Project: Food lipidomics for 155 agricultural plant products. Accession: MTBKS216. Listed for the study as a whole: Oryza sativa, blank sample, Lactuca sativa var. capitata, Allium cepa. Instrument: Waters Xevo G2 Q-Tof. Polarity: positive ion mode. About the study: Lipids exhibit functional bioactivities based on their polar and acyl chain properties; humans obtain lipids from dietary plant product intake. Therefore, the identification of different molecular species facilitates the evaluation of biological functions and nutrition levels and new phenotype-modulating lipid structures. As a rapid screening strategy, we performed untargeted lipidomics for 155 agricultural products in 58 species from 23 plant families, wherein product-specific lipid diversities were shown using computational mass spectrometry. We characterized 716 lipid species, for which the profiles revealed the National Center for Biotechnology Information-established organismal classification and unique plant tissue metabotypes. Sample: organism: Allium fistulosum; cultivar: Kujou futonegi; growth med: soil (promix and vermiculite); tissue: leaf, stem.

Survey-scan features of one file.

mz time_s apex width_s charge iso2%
919.8473 578 4.1e2 2 - -
1039.9994 578 5.8e2 8 - -
782.5644 578 4.2e2 3 - -
1428.3752 578 3.9e2 2 - -
901.8277 578 3.3e2 1 - -
885.8292 578 3.2e2 1 - -
818.7778 578 2.9e2 2 - -
613.5693 578 7.7e2 2 - -
118.0865 578 3.4e2 8 - -
631.6030 578 3.2e2 3 - -
171.1468 578 2.9e2 4 - -
281.2429 578 2.8e2 2 - -
766.7530 578 2.6e2 5 - -
1427.4029 579 5.7e2 2 - -
946.6683 579 3.5e2 6 - -
915.8431 579 2.9e2 6 - -
167.0342 579 4.5e2 5 - -
844.7906 580 1.3e3 6 - -
780.5443 580 4.0e2 5 - -
932.8443 580 3.3e2 4 - -
948.8939 580 2.9e2 6 - -
613.5593 580 1.2e3 4 1 -
873.5764 580 7.6e2 2 - -
536.4266 580 5.7e2 3 - -
894.5470 580 5.1e2 8 - -
716.5234 580 3.8e2 6 - -
949.8836 580 3.5e2 3 - -
630.5941 581 1.2e3 2 - -
872.8336 581 3.8e2 7 1 -
994.8767 581 3.2e2 7 1 -
861.8055 581 1.1e3 4 - -
631.5879 581 5.3e2 4 - -
630.5700 581 4.4e2 7 - -
614.5869 581 3.1e2 8 - -
1061.8978 582 1.6e3 5 1 36
909.8122 582 1.1e3 3 - -
1039.0110 582 7.5e2 5 - -
614.5754 582 7.4e2 5 - -
690.5070 582 6.9e2 8 - -
747.6056 582 5.9e2 6 - -
